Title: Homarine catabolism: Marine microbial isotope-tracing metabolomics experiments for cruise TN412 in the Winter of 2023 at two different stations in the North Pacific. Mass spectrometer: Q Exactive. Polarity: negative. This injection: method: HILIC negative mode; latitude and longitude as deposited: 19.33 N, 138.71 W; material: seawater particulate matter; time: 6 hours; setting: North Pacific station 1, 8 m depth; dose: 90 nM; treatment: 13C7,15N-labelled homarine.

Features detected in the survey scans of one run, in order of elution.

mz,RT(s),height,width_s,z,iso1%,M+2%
774.747,1484,2.6e5,6,-,-,-
507.334,1484,2.5e5,10,-,-,-
792.243,1485,6.7e5,19,2,74,-
161.975,1485,6.4e5,16,-,-,-
711.432,1485,5.9e5,9,-,-,-
789.739,1485,5.7e5,11,-,-,-
803.070,1485,5.0e5,16,-,-,-
602.304,1485,4.9e5,19,-,-,-
752.765,1485,4.8e5,19,-,-,-
343.896,1485,2.8e5,13,-,-,-
128.979,1485,2.5e5,15,-,-,-
226.900,1485,2.0e5,13,-,-,-
732.427,1486,5.7e5,22,3,77,-
183.983,1486,5.0e5,19,-,-,-
767.750,1486,4.6e5,18,-,-,-
126.030,1486,3.4e5,27,-,-,-
754.752,1487,6.7e5,6,-,-,-
377.902,1487,6.6e5,15,-,-,-
864.717,1487,5.4e5,19,-,-,-
717.447,1487,5.1e5,13,-,-,-
800.770,1487,4.4e5,11,-,-,-
730.785,1487,4.3e5,6,-,-,-
676.111,1487,3.7e5,22,-,-,-
811.761,1487,3.6e5,20,-,-,-
246.942,1488,6.3e5,30,-,-,-
84.990,1488,6.1e5,18,-,-,-
727.780,1488,6.0e5,8,-,-,-
610.824,1488,5.9e5,7,-,-,-
822.753,1488,5.8e5,9,-,-,-
468.856,1488,5.3e5,22,-,-,-
705.798,1488,5.3e5,27,-,-,-
652.816,1488,5.0e5,23,-,-,-
769.771,1488,4.8e5,17,-,-,-
697.107,1488,4.8e5,15,-,-,-
694.806,1488,4.6e5,11,-,-,-
736.798,1488,4.2e5,22,-,-,-
825.394,1488,4.0e5,10,-,-,-
808.755,1488,3.6e5,5,-,-,-
177.946,1488,3.2e5,20,-,-,-
833.741,1489,5.2e5,16,-,-,-
758.783,1489,4.6e5,7,-,-,-
708.269,1489,3.7e5,24,-,-,-
789.779,1489,3.1e5,7,-,-,-
239.929,1489,2.7e5,10,-,-,-
515.850,1489,2.6e5,14,-,-,-
454.853,1489,5.2e5,25,-,-,-
315.402,1489,4.3e5,33,-,-,-
496.337,1489,3.1e5,15,2,81,-
462.868,1490,3.8e5,34,-,-,-
178.061,1490,2.8e5,5,-,-,-
101.035,1490,2.7e5,14,-,-,-
292.912,1490,2.1e5,7,-,-,-
87.019,1490,2.0e5,9,-,-,-
141.030,1490,1.9e5,13,-,-,-
569.314,1491,3.4e5,7,-,-,-
135.030,1491,2.0e5,7,-,-,-
621.793,1492,5.7e5,39,-,-,-
61.001,1492,5.4e5,12,-,-,-
727.761,1492,3.0e5,8,-,-,-
207.953,1492,2.2e5,13,-,-,-
129.030,1492,1.7e5,9,-,-,-
463.850,1493,1.8e5,5,-,-,-
61.017,1494,4.4e5,7,-,-,-
304.902,1494,2.8e5,7,-,-,-
549.817,1494,2.5e5,15,-,-,-
73.028,1494,2.2e5,12,-,-,-
311.892,1494,2.1e5,7,-,-,-
516.832,1495,2.6e5,6,-,-,-
115.050,1495,1.1e5,6,-,-,-
378.873,1496,3.6e5,11,-,-,-
410.867,1496,2.8e5,6,-,-,-
97.003,1496,1.6e5,6,-,-,-
214.080,1496,1.3e5,4,-,-,-
286.923,1497,4.5e5,8,-,-,-
120.019,1497,2.5e5,9,-,-,-
85.040,1497,1.9e5,5,-,-,-
135.019,1497,1.7e5,8,-,-,-
71.013,1497,1.2e5,3,-,-,-
115.014,1497,1.2e5,6,-,-,-
